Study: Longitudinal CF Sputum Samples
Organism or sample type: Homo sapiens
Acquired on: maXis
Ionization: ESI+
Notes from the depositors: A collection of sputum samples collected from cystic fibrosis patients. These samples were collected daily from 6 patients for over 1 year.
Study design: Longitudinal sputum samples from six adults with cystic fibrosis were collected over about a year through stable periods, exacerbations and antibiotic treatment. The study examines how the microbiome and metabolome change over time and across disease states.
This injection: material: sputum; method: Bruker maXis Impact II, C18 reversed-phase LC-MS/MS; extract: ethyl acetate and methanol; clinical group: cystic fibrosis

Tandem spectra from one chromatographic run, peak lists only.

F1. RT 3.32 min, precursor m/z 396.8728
n,Mass,abundance
1,84.0750,0.066
2,86.0916,0.064
3,103.0502,0.120
4,110.0671,0.353
5,120.0770,1.000
6,121.0805,0.087
7,129.0979,0.073
8,130.0827,0.077
9,147.1103,0.093
10,195.0866,0.107
11,197.1019,0.060
12,201.1212,0.199
13,225.0971,0.121
14,282.1199,0.105

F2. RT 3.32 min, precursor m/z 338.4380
n,Mass,abundance
1,72.0755,0.231
2,84.0749,0.141
3,86.0918,0.213
4,110.0671,1.000
5,120.0767,0.180
6,129.0987,0.448
7,141.0627,0.142
8,143.1153,0.154
9,156.0736,0.500
10,171.1115,0.327
11,181.1063,0.142
12,209.1018,0.117
13,228.1332,0.296
14,266.1596,0.134

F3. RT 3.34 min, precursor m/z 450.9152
n,Mass,abundance
1,70.0603,0.221
2,72.0747,0.561
3,84.0757,0.187
4,86.0908,0.321
5,110.0672,1.000
6,129.0987,0.704
7,143.1144,0.242
8,156.0747,0.553
9,157.0944,0.192
10,186.0848,0.312
11,203.1010,0.198
12,209.1017,0.210
13,257.1249,0.202
14,266.1601,0.280

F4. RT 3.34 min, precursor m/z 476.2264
n,Mass,abundance
1,84.0767,0.126
2,86.0916,0.345
3,102.0506,0.188
4,120.0774,0.129
5,129.0989,0.168
6,141.0996,0.112
7,147.1091,0.141
8,156.0991,0.115
9,159.0753,0.125
10,187.0712,0.161
11,201.1221,1.000
12,202.1254,0.154
13,217.0794,0.161
14,294.1808,0.130

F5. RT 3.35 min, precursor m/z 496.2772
n,Mass,abundance
1,70.0593,0.232
2,84.0401,0.102
3,84.0773,0.185
4,86.0918,0.298
5,110.0675,1.000
6,120.0816,0.112
7,129.0987,0.218
8,136.0730,0.380
9,157.0594,0.216
10,166.0577,0.136
11,166.0853,0.112
12,181.1066,0.194
13,209.1008,0.354
14,215.1386,0.155

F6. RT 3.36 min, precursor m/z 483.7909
n,Mass,abundance
1,84.0396,0.171
2,84.0759,0.407
3,86.0919,0.638
4,129.0987,0.866
5,141.1000,0.192
6,169.0953,0.388
7,175.1170,0.290
8,230.1509,0.160
9,254.1490,0.261
10,271.1757,0.251
11,342.2147,0.184
12,439.2639,0.201
13,456.2935,1.000
14,457.2943,0.282

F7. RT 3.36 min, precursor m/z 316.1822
n,Mass,abundance
1,84.0753,0.324
2,115.0825,0.257
3,129.0990,1.000
4,130.0627,0.300
5,130.1024,0.105
6,132.0774,0.236
7,159.0891,0.622
8,160.0930,0.129
9,169.0946,0.114
10,170.0589,0.327
11,186.1226,0.292
12,187.0853,0.105
13,227.0806,0.091
14,303.2004,0.147

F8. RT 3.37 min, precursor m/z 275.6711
n,Mass,abundance
1,70.0587,0.066
2,86.0917,0.338
3,110.0671,1.000
4,136.0827,0.077
5,138.0634,0.068
6,162.1000,0.151
7,166.0580,0.210
8,181.1046,0.201
9,182.1105,0.056
10,207.1217,0.123
11,209.1011,0.235
12,227.1128,0.053
13,235.1202,0.518
14,236.1237,0.069

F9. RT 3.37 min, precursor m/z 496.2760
n,Mass,abundance
1,70.0600,0.113
2,84.0756,0.121
3,86.0923,0.285
4,110.0674,1.000
5,120.0782,0.173
6,129.0988,0.211
7,136.0730,0.254
8,157.0584,0.147
9,181.1066,0.221
10,209.1027,0.247
11,215.1365,0.157
12,251.1490,0.110
13,266.1598,0.127
14,366.1774,0.123

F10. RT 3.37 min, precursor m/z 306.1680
n,Mass,abundance
1,84.0757,0.604
2,86.0914,0.307
3,110.0670,0.764
4,120.0766,0.178
5,129.0994,1.000
6,164.1161,0.132
7,166.0594,0.589
8,181.1062,0.192
9,209.0980,0.377
10,209.1373,0.209
11,220.1077,0.300
12,226.1179,0.138
13,237.1332,0.711
14,248.1134,0.135

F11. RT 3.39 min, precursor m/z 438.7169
n,Mass,abundance
1,84.0393,0.391
2,86.0919,0.531
3,101.0662,0.713
4,102.0509,1.000
5,110.0667,0.298
6,129.0624,0.465
7,155.0794,0.314
8,157.1306,0.293
9,173.0892,0.281
10,258.1067,0.284
11,269.1248,0.250
12,289.1332,0.398
13,304.1605,0.290
14,435.2025,0.382

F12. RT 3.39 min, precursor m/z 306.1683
n,Mass,abundance
1,72.0755,0.182
2,84.0764,0.578
3,86.0914,0.301
4,110.0680,1.000
5,120.0756,0.209
6,129.0991,0.771
7,138.0646,0.144
8,166.0577,0.386
9,181.1051,0.135
10,184.1073,0.173
11,209.0973,0.216
12,209.1390,0.246
13,220.1068,0.202
14,237.1337,0.613

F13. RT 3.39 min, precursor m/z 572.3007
n,Mass,abundance
1,70.0588,0.467
2,84.0757,0.403
3,129.0993,1.000
4,183.1473,0.320
5,185.0923,0.212
6,195.0736,0.254
7,203.1018,0.947
8,216.1338,0.444
9,230.1139,0.373
10,231.0968,0.590
11,240.1352,0.259
12,313.1888,0.357
13,424.2224,0.217
14,442.2265,0.432

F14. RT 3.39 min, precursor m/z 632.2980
n,Mass,abundance
1,70.0602,0.601
2,86.0911,0.278
3,102.0512,0.446
4,129.0988,0.226
5,172.0581,0.589
6,203.1008,0.946
7,259.0896,0.522
8,266.1143,1.000
9,301.1028,0.537
10,335.1715,0.417
11,363.1677,0.234
12,430.1457,0.183
13,448.2560,0.197
14,476.2583,0.180

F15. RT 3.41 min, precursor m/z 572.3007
n,Mass,abundance
1,70.0595,0.486
2,84.0761,0.312
3,86.0921,0.194
4,101.0661,0.172
5,129.0990,1.000
6,140.0679,0.251
7,185.0897,0.240
8,203.1010,0.700
9,216.1322,0.320
10,230.1115,0.260
11,231.0973,0.360
12,240.1364,0.239
13,313.1865,0.227
14,442.2294,0.313

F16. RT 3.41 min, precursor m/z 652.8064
n,Mass,abundance
1,84.0756,0.251
2,102.0512,0.131
3,129.0986,1.000
4,130.0843,0.118
5,213.0885,0.174
6,226.1165,0.295
7,244.1249,0.232
8,258.1426,0.143
9,344.1244,0.135
10,389.2384,0.112
11,415.1632,0.152
12,544.2043,0.242
13,651.2714,0.112
14,652.8088,0.155

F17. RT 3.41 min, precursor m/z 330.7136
n,Mass,abundance
1,70.0596,1.000
2,84.0751,0.218
3,86.0913,0.460
4,112.0827,0.492
5,120.0772,0.479
6,129.0989,0.443
7,157.1084,0.482
8,174.1328,0.403
9,226.1578,0.235
10,234.1750,0.264
11,263.1382,0.190
12,268.1747,0.413
13,284.2201,0.170
14,285.2049,0.651

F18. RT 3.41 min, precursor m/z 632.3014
n,Mass,abundance
1,70.0581,0.145
2,84.0386,0.147
3,102.0501,0.139
4,110.0669,0.140
5,203.1001,1.000
6,243.1076,0.140
7,266.1148,0.818
8,267.1173,0.182
9,335.1712,0.194
10,363.1653,0.366
11,364.1711,0.141
12,448.2584,0.164
13,476.2502,0.142
14,533.2685,0.149

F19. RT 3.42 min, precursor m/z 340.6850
n,Mass,abundance
1,70.0592,0.120
2,84.0755,0.477
3,86.0915,0.339
4,110.0673,0.198
5,120.0766,0.189
6,129.0984,1.000
7,136.0711,0.093
8,173.1258,0.469
9,184.1072,0.104
10,195.0832,0.105
11,209.0906,0.206
12,226.1163,0.273
13,244.1276,0.170
14,294.1773,0.090

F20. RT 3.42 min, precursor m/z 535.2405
n,Mass,abundance
1,70.0587,0.245
2,84.0750,0.183
3,110.0674,0.312
4,120.0771,1.000
5,129.0984,0.439
6,130.0623,0.153
7,136.0725,0.383
8,157.0932,0.258
9,175.0830,0.189
10,177.0987,0.217
11,185.0889,0.205
12,190.0860,0.161
13,235.1074,0.873
14,240.1347,0.158

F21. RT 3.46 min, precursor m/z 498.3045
n,Mass,abundance
1,70.0594,0.238
2,72.0755,0.108
3,84.0406,0.136
4,86.0916,0.561
5,110.0670,0.404
6,112.0831,0.157
7,129.0986,0.166
8,240.1416,0.155
9,251.1136,0.291
10,268.1389,0.436
11,286.1517,0.218
12,399.2365,0.365
13,400.2356,0.126
14,498.3050,1.000

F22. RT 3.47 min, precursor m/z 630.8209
n,Mass,abundance
1,70.0590,0.184
2,84.0398,0.118
3,129.0999,0.115
4,132.0976,0.081
5,136.0720,0.215
6,172.0674,0.082
7,187.1037,0.075
8,203.1005,0.104
9,215.1377,1.000
10,216.0959,0.104
11,216.1410,0.120
12,227.1008,0.083
13,244.0900,0.127
14,266.1166,0.078

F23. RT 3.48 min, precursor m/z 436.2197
n,Mass,abundance
1,70.0593,0.142
2,86.0919,0.224
3,110.0673,0.893
4,120.0772,1.000
5,136.0725,0.258
6,166.0593,0.136
7,169.0948,0.377
8,176.1027,0.173
9,199.1074,0.144
10,215.1379,0.148
11,227.1137,0.716
12,231.1126,0.360
13,235.1191,0.163
14,249.1226,0.373

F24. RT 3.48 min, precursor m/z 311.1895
n,Mass,abundance
1,86.0915,0.512
2,110.0673,1.000
3,111.0701,0.060
4,138.0628,0.081
5,157.1307,0.237
6,162.1003,0.181
7,166.0604,0.341
8,167.0590,0.059
9,181.1073,0.198
10,207.1223,0.244
11,209.1019,0.227
12,227.1142,0.045
13,235.1188,0.555
14,236.1205,0.100

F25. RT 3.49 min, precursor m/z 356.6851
n,Mass,abundance
1,86.0910,0.245
2,110.0673,1.000
3,115.0464,0.168
4,131.0803,0.080
5,136.0820,0.087
6,143.1154,0.134
7,157.0582,0.275
8,166.0589,0.088
9,175.0699,0.163
10,181.1055,0.134
11,203.0649,0.091
12,209.1010,0.231
13,223.1538,0.085
14,269.1600,0.381

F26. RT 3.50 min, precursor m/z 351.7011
n,Mass,abundance
1,72.0753,0.146
2,84.0762,0.090
3,86.0907,0.088
4,129.0984,0.448
5,130.0616,0.186
6,132.0773,0.418
7,142.0625,0.117
8,159.0885,0.550
9,169.0944,0.081
10,170.0576,1.000
11,171.0599,0.117
12,186.1215,0.231
13,253.1660,0.149
14,285.1920,0.091

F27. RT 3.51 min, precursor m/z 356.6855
n,Mass,abundance
1,86.0929,0.172
2,110.0675,1.000
3,111.0715,0.071
4,115.0462,0.106
5,131.0783,0.090
6,143.1156,0.143
7,157.0586,0.271
8,171.1102,0.084
9,175.0700,0.106
10,181.1040,0.119
11,203.0654,0.105
12,209.1008,0.157
13,223.1549,0.106
14,269.1624,0.206

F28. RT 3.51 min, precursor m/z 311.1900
n,Mass,abundance
1,70.0587,0.114
2,86.0917,0.629
3,110.0673,1.000
4,111.0710,0.102
5,129.0985,0.185
6,136.0796,0.178
7,138.0619,0.137
8,157.1297,0.258
9,162.0982,0.202
10,166.0578,0.317
11,181.1065,0.233
12,207.1214,0.223
13,209.1026,0.255
14,235.1189,0.521

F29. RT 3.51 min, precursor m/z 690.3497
n,Mass,abundance
1,70.0593,0.196
2,129.0984,0.188
3,157.0966,0.177
4,157.1302,0.303
5,185.0884,0.361
6,185.1260,0.583
7,189.0871,0.189
8,251.1043,0.554
9,268.1281,0.448
10,286.1412,0.256
11,338.1337,0.186
12,435.1902,1.000
13,436.1946,0.251
14,506.2253,0.267

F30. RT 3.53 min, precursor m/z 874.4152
n,Mass,abundance
1,86.0913,0.113
2,185.0899,0.051
3,213.0860,0.267
4,284.1237,0.244
5,286.1396,0.106
6,355.1615,0.111
7,383.1928,0.078
8,401.2035,1.000
9,402.2068,0.223
10,456.2088,0.148
11,474.2177,0.051
12,502.2525,0.115
13,553.2612,0.057
14,874.4144,0.074

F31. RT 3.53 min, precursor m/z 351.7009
n,Mass,abundance
1,84.0755,0.176
2,86.0899,0.073
3,110.0675,0.064
4,120.0770,0.061
5,129.0990,0.367
6,130.0612,0.127
7,132.0781,0.403
8,142.0594,0.071
9,159.0891,0.536
10,170.0579,1.000
11,186.1231,0.252
12,224.0992,0.086
13,267.1832,0.074
14,285.1936,0.083

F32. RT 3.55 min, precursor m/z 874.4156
n,Mass,abundance
1,86.0915,0.135
2,185.0904,0.059
3,213.0858,0.266
4,284.1238,0.266
5,286.1390,0.115
6,343.1247,0.057
7,355.1613,0.118
8,383.1926,0.080
9,401.2039,1.000
10,402.2077,0.184
11,456.2097,0.125
12,502.2514,0.131
13,553.2606,0.059
14,874.4164,0.065

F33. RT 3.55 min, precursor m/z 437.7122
n,Mass,abundance
1,70.0598,0.430
2,72.0745,0.281
3,86.0918,1.000
4,110.0669,0.260
5,118.0835,0.253
6,120.0773,0.340
7,127.0471,0.275
8,129.0999,0.166
9,171.0741,0.161
10,173.0540,0.192
11,185.0919,0.332
12,201.1204,0.161
13,213.0857,0.608
14,284.1258,0.252

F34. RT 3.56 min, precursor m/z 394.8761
n,Mass,abundance
1,84.0762,0.275
2,86.0918,0.485
3,110.0672,1.000
4,115.0463,0.125
5,129.0987,0.172
6,130.0830,0.245
7,143.1152,0.198
8,147.1101,0.172
9,157.0583,0.304
10,175.0698,0.140
11,181.1051,0.170
12,209.1013,0.335
13,223.1538,0.216
14,251.1497,0.147

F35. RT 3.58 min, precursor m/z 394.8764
n,Mass,abundance
1,70.0596,0.131
2,84.0756,0.328
3,86.0913,0.751
4,110.0672,1.000
5,115.0467,0.178
6,120.0772,0.333
7,129.0988,0.225
8,130.0826,0.221
9,143.1147,0.169
10,147.1100,0.255
11,157.0583,0.265
12,181.1043,0.150
13,209.1017,0.291
14,223.1540,0.179

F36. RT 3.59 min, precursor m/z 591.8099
n,Mass,abundance
1,84.0760,0.347
2,86.0913,0.555
3,110.0672,0.855
4,129.0988,0.384
5,130.0831,0.302
6,147.1097,0.385
7,157.0570,0.240
8,175.0698,0.295
9,203.0646,0.597
10,209.1024,0.364
11,251.1511,0.271
12,260.0872,1.000
13,370.2100,0.235
14,591.8110,0.311

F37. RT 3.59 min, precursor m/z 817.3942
n,Mass,abundance
1,70.0590,0.070
2,189.1202,0.070
3,201.1215,0.245
4,213.0862,0.392
5,229.1170,0.179
6,230.1186,0.063
7,284.1241,0.372
8,298.1411,0.291
9,314.1346,0.066
10,383.1920,0.135
11,399.1879,0.161
12,401.2034,1.000
13,402.2072,0.185
14,502.2489,0.099

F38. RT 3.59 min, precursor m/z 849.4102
n,Mass,abundance
1,70.0597,0.140
2,110.0679,0.336
3,213.0869,0.253
4,290.1702,0.131
5,320.1690,0.192
6,348.1666,0.773
7,371.1527,0.129
8,502.2529,0.710
9,503.2531,0.240
10,560.2454,0.227
11,661.2922,0.119
12,718.3203,0.121
13,808.0019,0.133
14,849.4058,1.000

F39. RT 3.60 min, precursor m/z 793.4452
n,Mass,abundance
1,70.0597,0.099
2,173.0900,0.314
3,185.0900,0.182
4,251.1057,0.257
5,268.1288,0.128
6,286.1395,0.151
7,286.1770,0.533
8,338.1404,0.131
9,357.2120,0.143
10,435.1911,1.000
11,436.1941,0.258
12,446.2616,0.097
13,506.2278,0.166
14,793.4479,0.103

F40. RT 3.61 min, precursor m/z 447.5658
n,Mass,abundance
1,70.0594,0.188
2,84.0761,0.737
3,86.0918,0.913
4,110.0672,1.000
5,115.0469,0.173
6,129.0988,0.786
7,136.0728,0.232
8,143.1132,0.183
9,157.0577,0.442
10,159.0752,0.206
11,175.0692,0.323
12,181.1037,0.176
13,201.1213,0.360
14,209.1022,0.282

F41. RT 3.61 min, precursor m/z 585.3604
n,Mass,abundance
1,70.0601,0.124
2,84.0756,0.192
3,86.0915,0.608
4,102.0504,0.213
5,110.0683,0.179
6,129.0987,0.406
7,130.0832,0.155
8,147.1091,0.401
9,187.1424,0.149
10,215.1385,0.214
11,248.1598,0.618
12,338.2077,0.164
13,439.2536,0.242
14,585.3581,1.000

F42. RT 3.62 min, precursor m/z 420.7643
n,Mass,abundance
1,70.0592,0.262
2,84.0762,0.181
3,86.0917,1.000
4,127.0837,0.152
5,129.0984,0.306
6,130.0821,0.152
7,147.1095,0.212
8,155.0791,0.597
9,199.1784,0.375
10,218.1483,0.301
11,256.1291,0.244
12,284.1237,0.895
13,307.6801,0.198
14,397.2073,0.217

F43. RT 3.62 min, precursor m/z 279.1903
n,Mass,abundance
1,72.0757,0.028
2,84.0379,0.041
3,86.0917,0.150
4,103.0511,0.097
5,118.0819,0.032
6,120.0771,1.000
7,121.0815,0.104
8,127.0847,0.034
9,155.0801,0.043
10,166.0868,0.030
11,170.0569,0.027
12,197.1018,0.274
13,201.1204,0.162
14,214.1277,0.087

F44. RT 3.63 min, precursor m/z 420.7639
n,Mass,abundance
1,70.0594,0.204
2,86.0915,1.000
3,102.0510,0.136
4,129.0990,0.312
5,130.0822,0.159
6,143.1144,0.129
7,147.1099,0.199
8,155.0787,0.510
9,187.0689,0.136
10,199.1775,0.255
11,218.1487,0.176
12,256.1271,0.190
13,284.1240,0.589
14,397.2099,0.156

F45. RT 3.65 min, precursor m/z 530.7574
n,Mass,abundance
1,84.0390,0.151
2,86.0919,0.078
3,101.0665,0.084
4,110.0674,0.481
5,118.0825,0.082
6,120.0772,1.000
7,121.0805,0.083
8,183.1113,0.095
9,195.0859,0.125
10,225.0981,0.146
11,229.1174,0.071
12,235.1074,0.112
13,263.1025,0.086
14,282.1198,0.142

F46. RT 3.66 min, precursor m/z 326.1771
n,Mass,abundance
1,70.0592,0.244
2,74.0544,0.369
3,84.0398,0.210
4,86.0920,0.423
5,112.0829,0.469
6,115.0820,0.222
7,120.0769,0.353
8,171.0729,0.173
9,175.1172,0.374
10,201.1214,1.000
11,253.1665,0.283
12,288.2017,0.821
13,305.1606,0.442
14,322.1884,0.291

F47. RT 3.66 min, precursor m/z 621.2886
n,Mass,abundance
1,86.0910,0.301
2,120.0770,0.295
3,129.0972,0.708
4,136.0731,0.304
5,201.1217,0.398
6,217.0798,0.949
7,226.1535,0.797
8,237.1210,0.408
9,245.0755,1.000
10,265.1164,0.345
11,286.1385,0.604
12,328.1123,0.554
13,346.1230,0.560
14,355.1986,0.611

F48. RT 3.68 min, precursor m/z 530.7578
n,Mass,abundance
1,84.0390,0.171
2,86.0909,0.158
3,101.0670,0.123
4,110.0677,0.415
5,118.0830,0.123
6,120.0770,1.000
7,183.1118,0.180
8,225.0993,0.128
9,228.1338,0.126
10,229.1172,0.142
11,231.0610,0.115
12,235.1052,0.135
13,263.1038,0.136
14,282.1187,0.127

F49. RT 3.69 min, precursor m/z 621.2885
n,Mass,abundance
1,102.0496,0.266
2,110.0662,0.435
3,120.0760,0.343
4,129.0983,1.000
5,201.1234,0.454
6,215.1389,0.370
7,217.0822,0.360
8,226.1582,0.287
9,233.1340,0.242
10,237.1278,0.343
11,245.0793,0.290
12,355.1941,0.360
13,540.0100,0.616
14,558.0190,0.333

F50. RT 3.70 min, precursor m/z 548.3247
n,Mass,abundance
1,70.0593,0.163
2,86.0912,1.000
3,183.1469,0.327
4,199.1791,0.764
5,203.1011,0.359
6,211.1443,0.246
7,227.1736,0.254
8,231.0976,0.401
9,244.1646,0.647
10,302.1335,0.238
11,313.1867,0.178
12,325.1866,0.464
13,341.1815,0.234
14,358.2083,0.344

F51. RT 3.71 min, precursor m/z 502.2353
n,Mass,abundance
1,84.0392,0.247
2,86.0921,0.300
3,102.0504,0.290
4,110.0664,0.381
5,120.0789,0.223
6,129.0982,0.312
7,136.0721,1.000
8,181.1072,0.292
9,209.1015,0.684
10,280.1386,0.235
11,289.1321,0.242
12,337.1657,0.225
13,435.2034,0.216
14,466.2033,0.222

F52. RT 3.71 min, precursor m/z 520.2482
n,Mass,abundance
1,84.0385,0.154
2,86.0910,0.254
3,102.0508,0.284
4,110.0668,0.563
5,136.0722,1.000
6,209.1017,0.224
7,248.1116,0.216
8,266.1231,0.557
9,289.1328,0.201
10,306.1583,0.150
11,394.1815,0.186
12,417.2501,0.136
13,435.2039,0.192
14,488.2807,0.157

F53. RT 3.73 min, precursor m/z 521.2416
n,Mass,abundance
1,86.0921,0.378
2,102.0515,0.421
3,110.0669,0.812
4,136.0728,1.000
5,201.0856,0.178
6,209.1008,0.185
7,248.1145,0.204
8,266.1240,0.669
9,289.1328,0.292
10,304.1610,0.185
11,337.1636,0.223
12,394.1866,0.244
13,417.2437,0.221
14,435.2024,0.278

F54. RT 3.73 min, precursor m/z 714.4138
n,Mass,abundance
1,129.0995,0.268
2,171.1112,0.272
3,186.0855,0.365
4,228.1335,1.000
5,229.1343,0.191
6,257.1224,0.246
7,299.1721,0.430
8,299.2079,0.513
9,327.2038,0.262
10,396.1896,0.195
11,398.2414,0.188
12,467.2602,0.172
13,495.2574,0.187
14,583.3224,0.196

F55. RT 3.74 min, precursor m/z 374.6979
n,Mass,abundance
1,70.0593,0.250
2,84.0752,0.239
3,86.0915,0.240
4,88.0356,0.241
5,102.0515,0.130
6,110.0680,0.160
7,120.0763,0.456
8,129.0988,1.000
9,157.0592,0.175
10,181.0583,0.247
11,217.0815,0.374
12,229.1534,0.964
13,230.1524,0.148
14,357.2494,0.131

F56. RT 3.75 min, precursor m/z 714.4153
n,Mass,abundance
1,129.0976,0.178
2,171.1108,0.434
3,186.0862,0.352
4,228.1329,1.000
5,257.1234,0.415
6,299.1707,0.449
7,299.2061,0.495
8,327.2037,0.271
9,396.1870,0.205
10,398.2400,0.182
11,467.2328,0.172
12,467.2626,0.220
13,495.2576,0.241
14,583.3151,0.166

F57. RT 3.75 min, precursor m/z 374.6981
n,Mass,abundance
1,70.0608,0.232
2,84.0372,0.196
3,84.0763,0.250
4,86.0914,0.313
5,88.0334,0.182
6,102.0498,0.384
7,110.0666,0.182
8,120.0759,0.438
9,129.0986,1.000
10,139.0470,0.127
11,181.0591,0.205
12,217.0807,0.441
13,229.1539,0.912
14,230.1579,0.246

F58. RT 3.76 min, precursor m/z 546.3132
n,Mass,abundance
1,86.0907,0.578
2,102.0511,0.310
3,110.0671,0.235
4,120.0752,0.163
5,129.0973,0.211
6,130.0628,0.170
7,145.0940,0.700
8,173.0900,1.000
9,201.0874,0.193
10,201.1236,0.277
11,203.1017,0.176
12,213.0871,0.199
13,215.1379,0.457
14,302.1348,0.928

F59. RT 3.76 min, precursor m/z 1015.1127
n,Mass,abundance
1,121.0242,0.109
2,126.0509,0.149
3,138.0530,0.143
4,167.0338,0.169
5,186.0750,0.190
6,204.0849,0.374
7,215.1376,0.226
8,226.1540,0.342
9,274.0905,1.000
10,275.0930,0.096
11,292.0999,0.227
12,440.2874,0.087
13,753.4122,0.124
14,921.4341,0.096

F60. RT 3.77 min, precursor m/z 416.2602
n,Mass,abundance
1,70.0591,0.466
2,84.0754,0.274
3,86.0915,0.674
4,110.0678,0.615
5,129.0986,0.575
6,155.0804,0.312
7,156.0742,1.000
8,157.1045,0.273
9,225.1695,0.326
10,242.1967,0.365
11,270.1919,0.535
12,284.1237,0.281
13,355.2818,0.873
14,383.2776,0.490

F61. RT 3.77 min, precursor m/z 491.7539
n,Mass,abundance
1,70.0596,0.311
2,102.0504,0.098
3,110.0673,0.738
4,120.0765,0.469
5,141.1000,0.218
6,169.0937,0.328
7,178.1311,0.281
8,187.1060,0.982
9,188.1090,0.163
10,223.1547,1.000
11,224.1560,0.122
12,251.1494,0.551
13,252.1519,0.092
14,298.1404,0.378

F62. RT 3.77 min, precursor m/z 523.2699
n,Mass,abundance
1,72.0744,0.261
2,86.0912,0.234
3,102.0504,0.368
4,118.0813,0.255
5,129.0981,0.497
6,132.0765,0.392
7,159.0888,1.000
8,170.0568,0.726
9,183.1113,0.241
10,186.1228,0.301
11,214.1190,0.246
12,217.0813,0.209
13,229.1175,0.368
14,355.1754,0.366

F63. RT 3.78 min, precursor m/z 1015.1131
n,Mass,abundance
1,121.0236,0.128
2,126.0519,0.176
3,129.0983,0.130
4,138.0521,0.127
5,144.0633,0.118
6,168.0608,0.111
7,186.0743,0.235
8,197.0422,0.165
9,204.0850,0.289
10,215.1360,0.159
11,226.1536,0.283
12,274.0921,1.000
13,292.1035,0.237
14,366.1402,0.135

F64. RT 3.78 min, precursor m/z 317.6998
n,Mass,abundance
1,84.0756,0.328
2,86.0927,0.037
3,103.0499,0.065
4,120.0772,1.000
5,121.0806,0.079
6,129.0990,0.165
7,141.0989,0.055
8,155.1155,0.048
9,166.0837,0.197
10,171.1116,0.037
11,183.1479,0.126
12,200.1741,0.076
13,257.1963,0.053
14,271.2127,0.043

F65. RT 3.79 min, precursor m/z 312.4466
n,Mass,abundance
1,70.0597,0.596
2,86.0921,0.867
3,110.0672,1.000
4,112.0829,0.435
5,120.0779,0.593
6,129.0981,0.653
7,155.0777,0.291
8,156.0737,0.923
9,157.1048,0.422
10,159.0732,0.268
11,183.1457,0.355
12,225.1686,0.553
13,242.1978,0.776
14,270.1946,0.656

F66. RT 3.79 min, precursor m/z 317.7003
n,Mass,abundance
1,84.0759,0.408
2,86.0918,0.057
3,101.1027,0.039
4,103.0502,0.055
5,120.0774,1.000
6,121.0799,0.084
7,129.0987,0.155
8,138.1250,0.040
9,141.0988,0.055
10,155.1146,0.036
11,166.0835,0.200
12,183.1482,0.103
13,200.1733,0.052
14,257.1974,0.047

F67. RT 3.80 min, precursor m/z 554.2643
n,Mass,abundance
1,86.0918,0.379
2,102.0498,0.334
3,110.0671,0.658
4,136.0721,1.000
5,173.0887,0.212
6,201.0846,0.208
7,266.1260,0.236
8,306.1596,0.221
9,337.1959,0.219
10,365.1967,0.326
11,435.2018,0.311
12,436.2273,0.212
13,488.2846,0.192
14,548.2870,0.343

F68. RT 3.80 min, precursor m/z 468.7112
n,Mass,abundance
1,84.0758,0.375
2,86.0915,0.240
3,104.0485,0.265
4,129.0988,0.781
5,130.0616,0.256
6,132.0774,0.301
7,159.0892,1.000
8,160.0925,0.130
9,170.0575,0.602
10,190.0663,0.190
11,231.0623,0.181
12,240.1357,0.259
13,260.1957,0.172
14,400.1130,0.138

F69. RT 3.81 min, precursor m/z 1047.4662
n,Mass,abundance
1,129.0984,0.259
2,213.0845,0.092
3,344.1287,0.115
4,415.1668,0.099
5,544.2046,0.111
6,585.2512,0.155
7,640.2985,0.103
8,675.3017,0.252
9,676.3057,0.160
10,716.2949,0.170
11,787.3232,0.092
12,916.3738,0.099
13,934.3795,0.086
14,1047.4666,1.000

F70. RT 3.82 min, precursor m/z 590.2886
n,Mass,abundance
1,102.0498,0.109
2,110.0676,0.107
3,136.0728,1.000
4,165.0535,0.208
5,182.0798,0.531
6,183.1459,0.103
7,193.0963,0.156
8,195.0865,0.097
9,239.1118,0.708
10,240.1155,0.116
11,322.1519,0.239
12,340.1620,0.354
13,421.2196,0.236
14,439.2302,0.192

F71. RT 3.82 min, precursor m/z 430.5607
n,Mass,abundance
1,70.0603,0.100
2,102.0510,0.074
3,110.0671,1.000
4,120.0773,0.575
5,138.0636,0.060
6,141.0993,0.188
7,166.0590,0.071
8,169.0951,0.291
9,178.1325,0.170
10,223.1538,0.571
11,227.1130,0.329
12,251.1488,0.298
13,298.1404,0.094
14,326.1848,0.062

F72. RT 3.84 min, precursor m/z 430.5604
n,Mass,abundance
1,70.0605,0.160
2,86.0921,0.106
3,102.0523,0.134
4,110.0673,1.000
5,120.0774,0.812
6,138.0629,0.102
7,141.0998,0.164
8,169.0954,0.392
9,178.1307,0.205
10,209.1026,0.115
11,223.1538,0.723
12,227.1134,0.405
13,251.1506,0.490
14,298.1405,0.181

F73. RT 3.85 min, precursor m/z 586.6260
n,Mass,abundance
1,86.0912,0.343
2,102.0507,0.584
3,110.0670,0.266
4,120.0766,0.221
5,129.0624,0.168
6,129.0987,0.176
7,132.0988,0.217
8,136.0728,1.000
9,159.0894,0.463
10,173.0898,0.237
11,247.1064,0.215
12,258.1099,0.187
13,265.1186,0.453
14,275.1007,0.210

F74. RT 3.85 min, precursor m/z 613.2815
n,Mass,abundance
1,86.0926,0.066
2,102.0504,0.129
3,136.0724,1.000
4,137.0760,0.109
5,141.0621,0.108
6,159.0734,0.263
7,187.0692,0.145
8,193.0957,0.069
9,201.0870,0.092
10,221.0909,0.171
11,258.1065,0.139
12,289.1283,0.077
13,306.1620,0.080
14,548.2886,0.085

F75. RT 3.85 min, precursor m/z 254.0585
n,Mass,abundance
1,92.0444,0.226
2,93.0522,0.143
3,99.0505,0.193
4,107.0549,0.040
5,108.0404,0.908
6,109.0435,0.069
7,110.0567,0.036
8,146.0681,0.062
9,147.0765,0.140
10,156.0085,1.000
11,157.0118,0.095
12,160.0843,0.199
13,188.0803,0.074
14,254.0581,0.113

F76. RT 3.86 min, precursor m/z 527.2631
n,Mass,abundance
1,70.0595,0.176
2,86.0912,0.469
3,110.0675,0.351
4,116.0681,0.191
5,120.0767,0.555
6,129.0980,0.178
7,136.0719,0.346
8,187.1065,0.422
9,209.1020,0.185
10,215.1377,0.263
11,222.0911,0.170
12,237.1214,0.888
13,276.0417,1.000
14,322.1885,0.177

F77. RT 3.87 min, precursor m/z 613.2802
n,Mass,abundance
1,86.0915,0.125
2,102.0504,0.256
3,129.0619,0.100
4,136.0721,1.000
5,141.0628,0.157
6,159.0747,0.260
7,187.0689,0.223
8,187.1058,0.092
9,201.0858,0.106
10,213.1587,0.119
11,221.0900,0.189
12,258.1061,0.167
13,289.1338,0.094
14,329.1456,0.092

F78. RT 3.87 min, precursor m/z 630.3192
n,Mass,abundance
1,70.0587,0.109
2,84.0756,0.089
3,115.0826,0.066
4,119.0454,0.103
5,129.0982,0.160
6,136.0723,1.000
7,137.0756,0.112
8,155.0780,0.099
9,187.1061,0.093
10,226.1169,0.109
11,265.1182,0.209
12,281.1489,0.118
13,283.1402,0.125
14,584.2692,0.086

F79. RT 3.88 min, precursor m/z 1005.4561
n,Mass,abundance
1,86.0915,0.128
2,213.0850,0.171
3,284.1228,0.463
4,286.1391,0.125
5,355.1616,0.113
6,355.1991,0.212
7,383.1939,0.449
8,456.2083,0.138
9,474.2217,0.126
10,532.2426,1.000
11,533.2475,0.244
12,757.3379,0.128
13,856.4039,0.152
14,1005.4597,0.144

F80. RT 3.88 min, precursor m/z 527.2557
n,Mass,abundance
1,70.0582,0.094
2,86.0912,0.095
3,110.0678,0.164
4,120.0766,0.167
5,129.0983,0.106
6,136.0717,0.129
7,157.1300,0.070
8,185.1269,0.097
9,201.1212,0.069
10,215.1377,0.128
11,226.1549,0.064
12,237.1216,0.163
13,276.0412,1.000
14,277.0418,0.128

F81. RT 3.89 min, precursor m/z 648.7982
n,Mass,abundance
1,101.0662,0.129
2,102.0502,0.731
3,129.0625,0.436
4,136.0728,1.000
5,187.0702,0.249
6,201.0844,0.152
7,221.0913,0.206
8,247.1079,0.249
9,258.1079,0.566
10,265.1189,0.175
11,292.1278,0.119
12,306.1609,0.122
13,329.1455,0.170
14,619.3247,0.231

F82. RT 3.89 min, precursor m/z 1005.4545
n,Mass,abundance
1,86.0908,0.140
2,213.0852,0.273
3,284.1235,0.626
4,286.1405,0.183
5,343.1226,0.144
6,355.1943,0.244
7,383.1914,0.458
8,456.2132,0.195
9,532.2437,1.000
10,533.2469,0.288
11,633.2936,0.172
12,757.3325,0.165
13,856.4084,0.163
14,1005.4574,0.161

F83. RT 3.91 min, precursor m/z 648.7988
n,Mass,abundance
1,102.0507,0.471
2,120.0771,0.176
3,129.0625,0.309
4,136.0731,1.000
5,137.0741,0.156
6,187.0690,0.346
7,201.0847,0.227
8,221.0920,0.172
9,247.1055,0.187
10,258.1075,0.584
11,265.1202,0.179
12,289.1322,0.183
13,435.2064,0.151
14,619.3235,0.329

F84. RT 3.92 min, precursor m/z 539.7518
n,Mass,abundance
1,70.0587,0.345
2,84.0387,0.185
3,110.0677,0.249
4,120.0771,0.314
5,129.0994,0.177
6,146.0583,0.266
7,159.0896,0.335
8,183.1472,0.167
9,188.0692,1.000
10,205.0956,0.151
11,226.1182,0.206
12,235.1190,0.459
13,345.1694,0.590
14,492.2186,0.178

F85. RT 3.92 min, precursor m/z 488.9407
n,Mass,abundance
1,84.0759,0.171
2,86.0914,1.000
3,110.0670,0.148
4,129.1005,0.190
5,130.0843,0.155
6,136.0721,0.924
7,143.1169,0.166
8,145.0560,0.131
9,147.1081,0.157
10,201.1217,0.155
11,229.1504,0.128
12,260.1976,0.136
13,265.1177,0.184
14,393.1766,0.205

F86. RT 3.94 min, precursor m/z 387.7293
n,Mass,abundance
1,74.0554,0.210
2,84.0754,0.350
3,86.0916,0.439
4,101.0665,0.250
5,129.0988,1.000
6,130.0626,0.180
7,141.0990,0.324
8,145.0936,0.918
9,159.0894,0.996
10,170.0586,0.218
11,173.0903,0.214
12,186.1219,0.366
13,246.1789,0.247
14,303.2049,0.245

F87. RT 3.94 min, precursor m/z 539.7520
n,Mass,abundance
1,70.0600,0.291
2,84.0396,0.223
3,86.0903,0.202
4,101.0660,0.261
5,110.0681,0.240
6,120.0770,0.296
7,136.0716,0.302
8,146.0578,0.271
9,159.0898,0.282
10,188.0683,1.000
11,235.1173,0.518
12,345.1679,0.521
13,346.1714,0.145
14,355.1607,0.147

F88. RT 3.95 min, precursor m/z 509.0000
n,Mass,abundance
1,84.0393,0.154
2,86.0904,0.268
3,102.0508,0.106
4,110.0649,0.221
5,120.0777,1.000
6,121.0790,0.125
7,129.0997,0.104
8,136.0746,0.122
9,159.0896,0.121
10,185.0533,0.182
11,203.0630,0.173
12,231.0584,0.163
13,264.1350,0.101
14,277.1199,0.103

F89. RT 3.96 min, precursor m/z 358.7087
n,Mass,abundance
1,70.0596,0.205
2,86.0914,0.495
3,110.0673,0.103
4,113.0667,0.204
5,116.0679,0.218
6,120.0773,0.096
7,173.1255,1.000
8,185.1015,0.451
9,195.1109,0.127
10,201.1222,0.089
11,237.1338,0.391
12,254.1601,0.394
13,259.1531,0.292
14,263.1390,0.285

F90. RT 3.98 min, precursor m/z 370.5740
n,Mass,abundance
1,70.0596,0.424
2,84.0760,0.285
3,86.0917,0.962
4,112.0827,0.353
5,129.0986,0.233
6,147.1091,0.238
7,155.0787,0.634
8,157.1060,0.497
9,218.1483,0.237
10,225.1701,0.447
11,242.1965,0.663
12,270.1919,0.625
13,284.1236,0.528
14,355.2817,1.000

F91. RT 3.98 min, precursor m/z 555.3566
n,Mass,abundance
1,84.0760,0.508
2,86.0910,0.927
3,129.0991,0.898
4,130.0830,0.590
5,147.1104,0.851
6,201.1210,0.355
7,218.1485,0.685
8,225.1698,0.449
9,284.1241,0.479
10,297.1553,0.849
11,383.2792,0.325
12,468.3694,0.670
13,496.3624,1.000
14,555.3555,0.836
